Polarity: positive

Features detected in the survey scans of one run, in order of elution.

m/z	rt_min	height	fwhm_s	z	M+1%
770.888	3.04	9.6e3	2	2	82
434.693	3.04	9.3e3	2	2	37
594.818	3.04	9.1e3	2	2	75
561.273	3.04	8.9e3	2	3	97
841.404	3.04	7.9e3	1	2	92
434.940	3.04	7.1e3	2	-	-
868.364	3.04	6.5e3	2	2	66
421.205	3.04	6.3e3	2	-	-
421.461	3.04	6.1e3	2	-	-
573.926	3.04	4.5e3	2	3	101
408.246	3.04	4.2e3	2	-	-
591.898	3.04	4.2e3	2	3	107
665.347	3.04	1.8e4	2	1	39
274.137	3.04	8.2e3	2	-	-
485.919	3.04	5.6e3	2	3	56
177.949	3.04	5.3e3	4	-	-
527.762	3.05	1.6e4	2	2	60
352.152	3.05	8.5e3	2	2	37
236.999	3.05	5.1e3	10	-	-
498.502	3.05	4.2e3	2	-	-
532.916	3.05	1.4e4	2	3	95
399.937	3.05	1.1e4	3	2	43
643.315	3.05	9.3e3	2	2	47
457.266	3.05	8.5e3	2	-	-
457.511	3.05	6.5e3	2	-	-
633.825	3.06	2.6e4	3	2	41
779.893	3.06	2.1e4	2	2	87
400.195	3.06	1.1e4	3	-	-
786.902	3.06	6.1e3	2	2	80
798.868	3.06	4.5e3	2	2	78
633.572	3.06	2.1e4	2	2	93
524.942	3.06	1.5e4	2	3	100
844.425	3.06	1.0e4	2	3	152
607.563	3.06	9.2e3	2	-	-
607.314	3.06	8.2e3	3	2	93
514.850	3.06	6.6e3	2	-	-
490.936	3.06	4.7e3	3	-	-
629.326	3.06	4.2e3	3	2	45
537.591	3.06	4.2e3	3	3	118
507.260	3.06	4.2e3	2	-	-
609.809	3.07	7.9e3	2	-	-
643.060	3.07	5.9e3	3	2	122
481.571	3.08	2.9e4	2	3	47
627.644	3.08	1.9e4	2	3	87
721.847	3.08	1.0e4	2	2	53
443.769	3.08	9.2e3	2	2	50
588.873	3.08	8.1e3	2	2	55
817.939	3.08	7.7e3	3	2	112
493.880	3.08	6.5e3	2	3	74
370.665	3.08	6.3e3	2	-	-
610.059	3.08	5.7e3	2	-	-
496.589	3.08	5.3e3	2	3	87
836.904	3.08	4.8e3	2	-	-
370.919	3.08	4.5e3	1	-	-
571.271	3.08	4.4e3	2	-	-
662.812	3.08	4.4e3	2	-	-
492.271	3.08	1.1e4	2	3	52
558.273	3.08	1.1e4	2	3	94
480.721	3.08	4.1e3	2	-	-
556.990	3.09	2.5e4	2	3	85
736.874	3.09	1.5e4	2	-	-
491.256	3.09	1.1e4	2	3	83
595.312	3.09	7.7e3	2	-	-
834.975	3.09	6.7e3	2	2	74
569.638	3.09	6.5e3	2	3	92
427.734	3.09	6.3e3	2	-	-
427.479	3.09	6.2e3	2	2	42
541.783	3.09	6.1e3	2	-	-
504.239	3.09	5.8e3	2	-	-
436.258	3.09	5.2e3	2	2	55
736.388	3.09	4.8e3	3	-	-
466.762	3.09	9.2e3	2	-	-
558.830	3.09	4.3e3	2	1	58
504.580	3.09	4.2e3	2	-	-
257.979	3.10	4.6e3	2	-	-
442.759	3.10	1.5e4	3	2	51
443.009	3.10	1.3e4	2	-	-
539.298	3.10	7.6e3	2	3	92
590.821	3.10	6.1e3	2	-	-
590.008	3.10	5.4e3	2	3	95
126.990	3.10	5.0e3	5	-	-
486.586	3.11	6.4e3	2	3	59
976.477	3.11	5.6e3	2	2	106
557.542	3.11	5.1e3	3	-	-
243.206	3.11	1.5e4	3	-	-
730.059	3.11	1.1e4	2	3	120
548.552	3.11	9.4e3	2	-	-
498.233	3.11	9.0e3	2	-	-
498.483	3.11	8.9e3	2	-	-
663.970	3.11	8.5e3	2	3	112
486.788	3.11	5.5e3	1	-	-
557.534	3.11	4.8e3	3	-	-
593.824	3.11	4.5e3	2	2	57
327.159	3.12	2.0e4	2	3	31
451.218	3.12	6.1e3	2	-	-
598.976	3.12	5.2e3	2	-	-
741.380	3.12	4.2e3	3	-	-
940.508	3.12	2.0e4	2	-	-
680.357	3.12	1.9e4	2	1	40
470.983	3.12	1.5e4	1	-	-
556.657	3.12	1.5e4	2	-	-
481.749	3.12	1.1e4	2	2	58
737.652	3.12	9.0e3	2	3	113
823.446	3.12	6.6e3	2	-	-
962.490	3.12	5.7e3	1	1	55
500.723	3.12	4.8e3	2	-	-
461.756	3.12	4.7e3	2	2	50
489.322	3.12	4.5e3	3	-	-
521.279	3.13	6.7e3	3	2	57
431.204	3.13	5.2e3	2	-	-
676.296	3.13	4.6e3	2	3	74
563.225	3.13	4.2e3	2	-	-
521.284	3.13	6.8e3	2	2	55
935.984	3.13	4.4e3	2	-	-
726.346	3.14	4.2e3	4	-	-
545.257	3.14	1.2e4	3	2	33
717.837	3.14	7.5e3	2	-	-
696.435	3.14	6.7e3	2	-	-
962.853	3.14	4.9e3	2	-	-
491.217	3.14	4.5e3	2	3	66
273.166	3.15	1.3e4	3	-	-
545.008	3.15	9.8e3	2	-	-
726.666	3.15	5.7e3	2	3	77
962.711	3.15	5.1e3	3	-	-
239.088	3.15	2.9e4	3	-	-
260.185	3.15	2.0e4	2	-	-
217.107	3.15	7.9e3	3	-	-
616.244	3.15	5.4e3	2	3	79
600.000	3.16	9.7e3	2	3	101
904.883	3.16	7.6e3	2	2	80
450.500	3.16	7.0e3	2	-	-
711.360	3.16	6.9e3	2	3	71
572.836	3.16	6.4e3	2	-	-
524.811	3.16	4.6e3	3	2	51
495.600	3.16	8.9e3	3	3	86
394.192	3.16	4.1e3	2	-	-
182.190	3.17	2.8e4	2	1	16
610.720	3.17	7.7e3	3	-	-
541.613	3.17	6.0e3	2	-	-
610.513	3.17	8.3e3	2	-	-
610.915	3.17	5.3e3	3	-	-
610.313	3.17	5.0e3	3	-	-
241.105	3.18	1.5e4	3	-	-
505.628	3.18	4.7e3	2	-	-
477.304	3.19	1.8e4	2	2	51
521.805	3.19	4.1e3	2	2	74
544.277	3.19	7.2e3	2	2	64
600.315	3.19	5.7e3	2	1	38
740.456	3.19	4.2e3	2	-	-
400.533	3.20	6.6e3	2	-	-
912.441	3.20	5.4e3	2	2	111
286.729	3.20	1.8e4	2	-	-
690.703	3.20	1.0e4	2	-	-
691.372	3.20	7.4e3	2	-	-
608.627	3.20	6.7e3	2	3	89
604.315	3.20	4.5e3	2	2	48
626.862	3.21	1.6e4	2	1	31
627.356	3.21	9.8e3	2	2	51
579.308	3.21	6.7e3	2	2	74
735.068	3.21	4.7e3	3	3	147
548.792	3.21	1.7e4	2	2	61
503.788	3.21	1.3e4	2	-	-
503.539	3.21	1.1e4	3	2	60
430.241	3.21	6.6e3	2	-	-
671.045	3.21	5.6e3	2	3	105
639.795	3.21	4.9e3	2	-	-
188.070	3.21	4.6e3	4	-	-
789.468	3.22	8.9e3	2	-	-
414.211	3.22	6.0e3	2	-	-
682.852	3.22	5.7e3	3	-	-
236.999	3.23	5.3e3	3	-	-
585.812	3.23	4.4e3	3	-	-
689.898	3.23	2.0e4	2	2	67
576.822	3.23	1.4e4	3	-	-
767.758	3.23	1.1e4	2	3	128
560.969	3.23	9.3e3	2	3	104
775.416	3.23	5.3e3	2	1	27
566.285	3.23	4.6e3	3	-	-
576.827	3.24	1.5e4	2	-	-
791.422	3.24	1.2e4	2	1	18
633.542	3.24	9.8e3	2	-	-
633.141	3.24	7.3e3	2	-	-
791.167	3.24	6.4e3	2	2	143
654.387	3.24	4.8e3	3	-	-
709.870	3.24	4.7e3	2	2	59
791.927	3.24	4.7e3	3	-	-
671.840	3.25	1.0e4	2	2	81
610.601	3.25	8.4e3	2	2	41
645.339	3.25	6.5e3	4	2	80
610.351	3.25	6.3e3	2	2	91
563.806	3.26	1.0e4	2	2	69
580.310	3.26	9.1e3	3	2	61
652.309	3.26	8.7e3	2	2	78
634.333	3.26	8.5e3	2	-	-
660.289	3.26	7.6e3	2	2	68
644.331	3.26	6.4e3	2	2	71
422.558	3.26	6.2e3	2	3	76
126.991	3.26	5.0e3	10	-	-
663.292	3.26	4.6e3	2	-	-
203.063	3.26	1.2e4	4	1	13
